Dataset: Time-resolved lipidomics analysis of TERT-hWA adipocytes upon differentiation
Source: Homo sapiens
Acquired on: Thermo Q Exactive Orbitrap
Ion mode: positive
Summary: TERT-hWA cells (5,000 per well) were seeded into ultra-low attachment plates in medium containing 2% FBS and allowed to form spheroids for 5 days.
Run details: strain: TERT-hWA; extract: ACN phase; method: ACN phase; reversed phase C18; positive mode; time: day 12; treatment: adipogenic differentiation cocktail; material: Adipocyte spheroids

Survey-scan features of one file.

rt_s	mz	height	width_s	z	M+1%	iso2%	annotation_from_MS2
511	531.408	3.3e5	13	1	31	-
511	576.466	1.6e5	13	1	31	-
514	730.539	1.6e7	24	1	44	11	C40H77NO8P+
517	704.523	6.0e6	27	1	42	10	C38H75NO8P+
517	701.560	3.7e5	27	1	43	12	SM 34:2;O2, C39H77N2O6P [M+H]+
522	752.521	1.0e6	24	1	42	-	C40H76NO8P [M+Na]+
522	726.505	4.6e5	27	1	40	-	C38H74NNaO8P+
522	820.508	1.9e5	24	1	50	-
525	759.588	4.2e6	13	1	45	11
525	688.492	2.4e6	13	1	40	9
525	570.548	1.2e6	13	1	38	8
525	764.544	8.6e5	13	1	40	12
525	742.562	5.9e5	13	1	39	-
525	786.526	4.1e5	13	1	45	-
525	755.558	3.8e5	16	-	-	-
525	710.474	2.6e5	11	1	41	-
525	758.584	2.4e5	13	-	-	-
525	854.513	1.7e5	13	-	-	-
528	662.476	2.5e5	19	1	34	-
530	1194.820	2.3e5	13	1	100	41
538	756.555	6.4e5	59	-	-	-	PC 34:3, C42H78NO8P [M+H]+
544	780.555	6.1e5	22	1	49	-	PC 36:5, C44H78NO8P [M+H]+
546	854.577	3.6e5	13	1	49	-	PI 34:1, C43H81O13P [M+NH4]+
552	757.558	3.1e5	59	-	-	-
552	689.560	2.3e5	24	1	46	-
552	924.271	1.8e5	11	1	77	72
554	718.539	4.2e5	24	1	41	10
554	738.508	3.1e5	13	1	44	-	C41H73NO8P+
554	904.592	1.8e5	13	1	57	-
568	762.529	4.3e5	19	1	44	11	PS 34:1, C40H76NO10P [M+H]+
568	544.458	2.3e5	16	1	31	-	C31H58O6 [M+NH4]+
568	549.414	2.1e5	16	1	33	-	C31H58O6 [M+Na]+
570	752.490	1.1e6	11	1	51	14
570	353.248	3.4e5	11	1	28	-
570	547.400	2.8e5	13	-	-	-
570	443.280	2.7e5	11	1	29	-
570	569.382	2.5e5	13	-	-	-
570	383.222	1.9e5	11	-	-	-
573	700.235	6.5e5	13	1	60	40
573	806.570	3.7e5	24	1	52	-	PC 38:6, C46H80NO8P [M+H]+
578	692.836	1.6e5	299	-	-	-
581	536.166	1.7e6	19	1	49	29
584	764.522	3.4e5	13	1	44	-	C43H75NO8P+
592	738.647	1.6e7	22	1	45	10
592	758.569	1.1e7	27	1	49	13	C42H81NO8P+
592	703.575	5.8e6	24	1	45	10
592	760.628	2.2e6	24	1	48	11
592	780.551	1.2e6	30	1	49	-	C42H80NO8P [M+Na]+
592	737.640	7.4e5	22	-	-	-
592	728.521	3.7e5	24	1	45	-
592	848.539	2.9e5	27	1	45	-
592	722.512	2.9e5	13	1	49	-
592	768.044	2.0e5	22	-	-	-
594	706.539	3.5e6	24	1	40	12	PC 30:0, C38H76NO8P [M+H]+
594	782.569	2.6e6	24	1	45	-
594	725.557	8.1e5	24	1	42	11
594	732.622	7.5e5	24	1	42	12
594	732.609	5.3e5	24	1	45	-
594	890.510	4.0e5	24	1	53	-
594	743.545	3.6e5	19	2	96	-
594	828.615	3.3e5	22	1	39	-
594	757.582	3.0e5	19	2	117	-
594	771.513	3.0e5	24	1	37	-
594	804.551	2.7e5	24	1	53	-
594	739.596	2.5e5	22	1	40	-
594	958.499	1.6e5	27	1	60	-
597	732.554	1.0e8	24	1	45	11
597	754.535	1.2e7	24	1	42	11
597	822.523	2.5e6	24	1	48	14
597	808.585	9.7e5	27	1	57	-
597	755.037	8.1e5	19	1	16	11
597	812.493	2.7e5	24	1	46	41
597	839.512	1.8e5	24	1	39	-
600	716.523	2.4e6	14	1	43	10	PE 34:2, C39H74NO8P [M+H]+
600	738.503	3.8e5	14	1	35	-	C39H74NNaO8P+
603	770.509	6.6e5	24	-	-	-
605	690.507	1.2e7	14	1	43	9
605	740.522	2.1e6	14	1	55	15	C41H75NO8P+
605	712.489	1.6e6	16	1	43	9
605	766.538	7.1e5	16	1	69	27	C43H77NO8P+
605	734.472	5.4e5	16	1	43	-
605	762.501	3.1e5	14	1	48	-
605	802.458	2.4e5	14	1	43	-
622	509.505	5.5e5	19	1	35	-	C32H65N2O2+
622	531.487	2.6e5	14	1	40	-
622	554.562	2.4e5	16	1	36	-
622	748.528	1.6e5	11	1	46	-
627	765.065	2.3e5	19	2	112	-
630	843.583	3.0e6	22	1	49	12
630	776.096	1.1e6	16	1	18	-
630	784.584	9.0e5	70	1	50	-
630	753.685	8.5e5	27	1	42	11
630	753.671	5.5e5	27	1	45	-
630	833.552	3.4e5	22	1	43	39
630	753.522	3.0e5	27	-	-	-
630	979.558	2.2e5	24	1	69	-
630	736.607	1.9e5	16	1	54	-
630	842.577	1.8e5	16	-	-	-
630	753.725	1.6e5	24	-	-	-
632	753.614	1.3e8	24	1	45	12
632	775.595	1.5e7	22	1	44	10
632	752.608	8.4e6	24	-	-	-
632	774.588	9.0e5	22	-	-	-
632	791.567	7.8e5	22	1	41	13
632	764.603	7.7e5	16	2	80	-
632	911.570	5.3e5	22	1	50	12
632	742.575	3.5e5	41	1	39	-	C42H80NO7P [M+H]+
632	751.601	2.8e5	24	-	-	-
632	772.584	2.5e5	35	1	54	-	C43H82NO8P [M+H]+
632	860.571	2.2e5	22	1	48	-
632	810.088	1.8e5	16	-	-	-
632	1047.548	1.7e5	24	1	41	-
632	775.094	1.7e5	14	-	-	-
635	746.570	6.9e5	33	1	50	15	C41H80NO8P [M+H]+
635	513.371	1.6e5	14	-	-	-
638	716.559	9.9e5	30	1	47	-	PC O-32:2, C40H78NO7P [M+H]+
638	720.554	1.7e5	30	1	41	-
641	700.528	1.7e6	16	1	42	11	C39H75NO7P+
641	711.567	1.6e6	16	1	46	12
641	750.545	4.9e5	11	-	-	-	C43H77NO7P+
641	722.509	2.5e5	19	-	-	-
643	587.465	4.3e5	11	1	37	-
643	582.510	2.6e5	14	-	-	-
646	724.529	1.1e6	16	1	48	-	C41H75NO7P+
646	790.559	2.5e5	22	-	-	-
646	746.511	1.6e5	13	1	45	-
649	708.512	3.4e7	14	1	49	13
649	663.454	3.2e7	14	1	46	11	Tris(2,4-di-tert-butylphenyl)phosphate, C42H63O4P [M+H]+
649	680.481	3.1e7	14	1	47	11
649	685.436	1.6e7	16	1	47	12
649	764.574	6.7e6	14	1	53	14
649	674.513	4.5e6	16	1	39	10
649	750.560	2.6e6	11	1	52	15
649	736.543	1.7e6	14	1	49	14
649	694.496	1.2e6	16	1	48	60
649	726.463	1.1e6	14	1	50	14
649	778.590	4.1e5	11	1	66	-
649	722.531	3.7e5	11	-	-	-
649	796.564	2.7e5	13	1	55	-
649	718.476	2.7e5	16	1	42	-
649	784.529	2.7e5	14	1	58	-
649	792.605	1.9e5	11	1	49	45
649	753.423	1.7e5	14	-	-	-
651	701.410	3.2e6	16	1	49	17
651	723.510	1.1e6	14	-	-	-
651	810.602	3.7e5	59	1	56	-	C46H84NO8P [M+H]+
651	744.591	3.7e5	35	1	49	-
651	663.396	2.1e5	11	-	-	-
651	1075.713	2.0e5	13	1	89	-
651	721.508	1.9e5	13	-	-	-
654	610.185	8.7e6	14	1	57	38
660	718.575	9.7e5	32	1	42	10	PC O-32:1, C40H80NO7P [M+H]+
660	768.554	3.1e5	16	1	44	-	C43H79NO8P+
668	742.539	2.0e5	16	-	-	-
673	550.219	2.0e5	13	1	50	-
676	786.601	4.4e6	29	1	48	14	PC 36:2, C44H84NO8P [M+H]+
676	808.584	3.6e5	29	1	48	-
676	537.396	3.5e5	16	1	33	-
676	731.469	3.0e5	11	1	50	-
678	744.555	6.5e5	19	1	45	-
678	532.441	2.0e5	16	-	-	-
681	760.586	2.2e7	29	1	47	12	C42H82NO8P [M+H]+
684	782.568	1.9e6	27	1	49	-	C42H82NNaO8P+
684	850.555	3.8e5	24	1	51	15
684	836.617	1.6e5	27	1	47	-
686	718.540	3.0e6	16	1	44	11
689	734.571	2.2e6	35	1	46	12
689	740.522	4.9e5	16	1	42	-
689	762.503	2.0e5	16	1	50	-
689	756.553	1.8e5	32	1	52	-
689	731.608	1.7e5	27	1	49	-
692	768.555	8.2e5	16	1	53	15
702	752.561	2.0e5	19	1	47	-
710	726.545	2.3e5	16	1	46	-
713	568.579	1.9e5	16	1	41	-
716	537.537	1.3e7	16	1	38	7
716	559.518	7.1e6	16	1	38	7
716	582.594	5.3e6	16	1	40	8
716	638.657	7.8e5	16	1	40	8
716	575.492	5.6e5	16	1	40	9
716	624.641	2.8e5	16	1	43	-
716	610.626	1.7e5	16	1	38	-
716	1096.048	1.6e5	11	1	77	-
721	684.204	1.3e7	14	1	67	51
724	728.560	4.3e5	19	1	43	12	C41H79NO7P+
726	812.617	1.7e5	80	1	50	-
732	589.482	3.5e5	13	1	33	-
732	752.560	3.0e5	19	1	47	-	C43H79NO7P+
735	702.545	1.5e6	19	1	48	10	C39H77NO7P+
735	744.591	4.1e5	41	1	47	-
735	724.527	2.7e5	19	1	43	-
737	679.432	1.7e5	13	1	54	-
740	744.171	4.1e5	19	1	71	59
753	746.607	3.3e5	46	1	43	12
756	624.238	3.7e6	16	1	59	40
770	811.670	2.3e5	46	1	55	16
775	746.570	2.6e5	19	1	50	-
783	788.618	1.1e6	40	1	50	15	PC 36:1, C44H86NO8P [M+H]+
789	548.505	1.6e7	16	1	39	8	C35H66NO3+
789	569.434	6.2e6	19	1	38	8
789	576.536	4.9e6	19	1	40	8
789	553.460	2.0e6	19	1	41	8
789	475.416	5.3e5	19	1	41	-
789	562.521	2.5e5	19	1	38	-
789	531.478	2.3e5	16	1	48	-
794	758.223	7.5e6	13	1	76	58
810	565.568	6.6e6	19	1	40	8
810	587.549	3.9e6	19	1	39	8
810	610.626	2.1e6	19	1	42	8
810	666.688	3.4e5	21	1	48	-
810	603.523	3.3e5	19	1	40	-
810	643.528	2.7e5	16	1	46	-
810	638.573	1.9e5	19	1	49	-
816	818.190	2.2e5	19	1	70	58
818	730.575	2.4e5	19	1	51	-
818	617.513	2.1e5	16	1	41	-
831	698.256	6.8e6	16	1	68	48
831	726.287	2.2e5	13	1	62	42
850	654.568	1.7e5	13	-	-	-
853	813.686	7.3e5	53	1	58	16	C47H93N2O6P [M+H]+
864	832.242	2.3e6	16	1	78	63
866	647.460	4.3e6	16	1	44	11
882	787.670	2.1e5	43	1	55	-
901	772.275	2.8e6	16	1	75	59
904	593.599	1.2e6	21	1	43	8
904	615.581	7.3e5	21	1	41	8
904	638.657	3.2e5	21	1	46	-
922	906.261	5.2e5	13	1	91	78
962	846.294	5.2e5	16	1	79	69
975	815.701	2.6e5	59	1	56	15	SM 42:1;O2, C47H95N2O6P [M+H]+
978	980.280	2.0e5	13	1	93	84
1077	1129.319	1.7e5	13	1	82	64
1122	770.852	2.1e5	866	-	-	-
1135	838.840	1.6e5	860	-	-	-
1154	351.100	2.8e5	940	-	-	-
1156	634.877	4.4e5	943	-	-	-
1175	825.696	1.9e5	16	1	48	-
1175	820.740	1.6e5	16	1	73	-
1175	828.811	1.6e5	866	-	-	-
1178	692.836	2.7e5	908	-	-	-
1180	705.584	1.9e5	19	1	41	-
1210	317.115	2.2e5	908	-	-	-
1231	566.890	6.3e5	951	-	-	-
1236	848.771	2.0e5	16	1	57	-
1236	905.758	1.8e5	21	1	55	-
1236	900.803	1.8e5	19	1	65	-
1236	853.727	1.7e5	32	1	65	-
1242	498.902	9.4e5	956	-	-	-
1244	879.742	3.0e5	19	1	56	21
1244	874.787	2.9e5	19	1	58	21
1247	702.865	3.3e5	876	-	-	-
1271	430.914	1.4e6	961	-	-	-
1282	624.848	3.4e5	916	-	-	-
1282	760.823	2.2e5	895	-	-	-
1290	902.818	2.7e5	24	1	57	25	TG 54:3, C57H104O6 [M+NH4]+
1290	907.774	2.6e5	21	1	57	-
1300	881.758	3.0e5	19	1	57	-
1300	876.802	2.7e5	19	1	66	21	TG 52:2, C55H102O6 [M+NH4]+
1319	515.893	1.9e5	913	-	-	-
1343	556.861	4.3e5	956	-	-	-
1433	422.327	1.7e5	925	-	-	-
1494	546.832	1.8e5	966	-	-	-
1568	314.269	1.8e5	1082	-	-	-
1610	255.232	1.9e5	1069	-	-	-
1613	370.129	1.7e5	643	-	-	-
1615	269.248	1.8e5	835	-	-	-
1621	308.280	3.5e5	1305	-	-	-	C16H38NO4+
1623	548.505	3.7e6	455	1	39	8	C35H66NO3+
1629	313.144	3.2e6	874	-	-	-	C19H20O4 [M+H]+
1629	545.340	3.7e5	624	-	-	-
1629	331.203	2.4e5	643	-	-	-
1629	475.416	1.9e5	423	1	34	-
1631	331.002	8.9e5	829	-	-	-
1631	251.047	4.2e5	885	-	-	-
1631	289.274	2.6e5	789	-	-	-
1631	262.913	2.1e5	357	-	-	-
1631	492.442	1.7e5	359	-	-	-
1634	318.191	2.1e5	901	-	-	-
1634	403.233	1.9e5	760	-	-	-
1637	419.316	5.8e5	760	-	-	-	C26H43O4+
1639	327.008	2.9e6	832	-	-	-
1642	275.259	2.9e5	864	-	-	-
1647	391.285	8.9e6	792	1	27	2
1647	329.005	2.7e6	874	-	-	-
1647	286.959	1.5e6	455	1	7	-
1647	369.125	6.7e5	795	-	-	-	C21H22O4P+
1647	277.129	5.9e5	874	-	-	-	C12H21O7+
1647	394.353	5.3e5	1283	-	-	-	C21H48NO5+
1647	334.186	1.7e5	577	-	-	-
1653	363.253	1.9e5	659	-	-	-
1653	562.367	1.7e5	749	-	-	-
1653	279.232	1.6e5	803	-	-	-
1655	279.159	7.2e6	829	-	-	-	C16H23O4+
1655	371.316	7.6e5	827	-	-	-	C22H43O4+
1655	259.191	5.3e5	845	-	-	-
1655	492.406	5.1e5	609	-	-	-	C30H54NO4+
1655	361.223	4.1e5	662	-	-	-	Tributyl citrate, C18H32O7 [M+H]+
1655	420.320	1.8e5	561	-	-	-
1658	284.962	1.6e6	460	-	-	-	C6H12Cl3O4P [M+H]+
1658	272.186	2.4e5	837	-	-	-
1658	272.150	1.6e5	718	-	-	-
1658	260.186	1.6e5	646	-	-	-
1660	319.225	1.8e5	927	-	-	-
1660	253.180	1.6e5	819	-	-	-
1663	378.249	3.6e5	808	-	-	-
1668	251.186	6.7e5	1179	-	-	-	C12H27O5+
1668	255.159	3.0e5	718	-	-	-
1671	354.286	4.6e5	891	-	-	-
1671	493.409	1.7e5	585	-	-	-
1674	314.147	6.8e5	874	1	13	-
1674	287.222	4.5e5	635	-	-	-
1674	251.001	2.2e5	715	-	-	-
1676	482.406	5.4e5	1330	-	-	-	C25H56NO7+
1676	283.264	4.6e5	1394	-	-	-	C18H35O2+
1682	372.320	2.0e5	662	-	-	-
1684	330.900	1.8e5	386	-	-	-
1695	280.163	1.3e6	792	-	-	-
1695	327.078	1.3e6	797	-	-	-
1695	399.230	3.0e5	784	-	-	-
1695	363.172	1.9e5	832	1	26	-
1697	294.155	2.0e5	835	-	-	-
1700	315.253	1.6e5	593	-	-	-
1708	330.009	2.9e5	763	-	-	-
1721	273.185	3.4e5	733	-	-	-
1724	540.448	2.1e5	1104	-	-	-
1724	265.217	2.0e5	662	-	-	-
1727	330.220	2.6e5	1351	-	-	-
1727	264.254	2.5e5	986	-	-	-
1737	438.380	5.8e5	1321	-	-	-	C23H52NO6+
1740	313.193	5.5e5	803	-	-	-
1740	288.956	4.8e5	460	-	-	-
1740	271.146	4.1e5	755	-	-	-
1745	614.485	2.2e5	1160	-	-	-
1745	466.876	1.6e5	436	-	-	-
1748	526.432	4.2e5	1230	-	-	-	C27H60NO8+
1748	328.012	3.0e5	768	-	-	-
1756	439.383	1.7e5	978	-	-	-
1761	267.172	3.8e5	1176	-	-	-
1764	297.243	3.2e5	1016	-	-	-
1764	478.390	3.0e5	646	-	-	-
1764	764.575	1.8e5	553	1	53	-
1764	252.998	1.6e5	632	-	-	-
1774	570.459	3.2e5	1047	1	34	-	C29H64NO9+
1777	269.136	2.2e5	896	-	-	-
1822	304.249	7.6e5	683	-	-	-
1822	271.116	2.1e5	795	-	-	-
1824	398.888	1.8e5	423	-	-	-
1837	556.443	2.3e5	1146	-	-	-
1837	313.162	1.6e5	806	-	-	-
1845	328.082	2.6e5	749	-	-	-
1851	554.463	2.9e5	460	-	-	-
1869	291.253	2.3e5	1066	-	-	-
1877	341.158	1.7e5	742	-	-	-
1890	414.270	1.2e6	1297	-	-	-
1896	553.460	7.5e5	460	-	-	-
1898	410.857	2.6e5	1262	-	-	-
1898	437.876	1.9e5	944	-	-	-
1901	354.895	2.7e5	246	-	-	-
1901	311.929	2.2e5	251	-	-	-
1901	327.142	1.8e5	811	-	-	-
1901	412.854	1.8e5	1249	-	-	-
1903	342.869	2.1e5	1058	-	-	-
1903	329.158	1.7e5	851	-	-	-
1909	383.205	7.0e5	1179	-	-	-
1909	281.174	1.7e5	1072	-	-	-
1914	441.298	3.3e5	1241	1	33	-
1914	348.990	2.4e5	758	-	-	-
1914	478.845	2.3e5	1257	-	-	-
1914	267.121	2.0e5	765	-	-	-
1914	415.273	2.0e5	1109	-	-	-
1922	600.469	1.6e5	1045	-	-	-
1925	301.141	2.4e6	1082	-	-	-
1925	311.147	2.1e5	755	-	-	-
1930	267.196	3.1e5	971	-	-	-
1933	393.299	3.5e5	1300	-	-	-
1933	336.129	2.7e5	1072	-	-	-
1933	309.204	2.6e5	771	-	-	-
1935	284.910	3.1e5	1192	-	-	-
1935	425.215	2.0e5	1227	-	-	-
1935	300.202	1.6e5	965	-	-	-
1938	285.131	1.8e5	686	-	-	-
1938	584.474	1.6e5	882	-	-	-
1941	269.210	2.0e5	1088	-	-	-
1943	350.987	2.2e5	880	-	-	-
1946	335.126	1.2e6	1152	-	-	-
1946	302.145	4.2e5	1047	-	-	-
1948	483.409	1.6e5	1024	-	-	-
1951	340.929	5.1e5	431	-	-	-
1951	272.942	4.0e5	410	-	-	-
1951	262.051	1.6e5	333	-	-	-
1954	420.886	9.1e5	222	-	-	-
1954	352.898	8.6e5	280	-	-	-
1954	488.873	7.8e5	193	-	-	-
1954	556.861	6.5e5	132	-	-	-
1954	408.917	4.2e5	254	-	-	-
1954	379.917	3.4e5	204	-	-	-
1954	447.905	3.3e5	193	-	-	-
1954	476.905	3.2e5	238	-	-	-
1954	326.379	3.1e5	670	-	-	-
1954	544.892	2.8e5	169	-	-	-
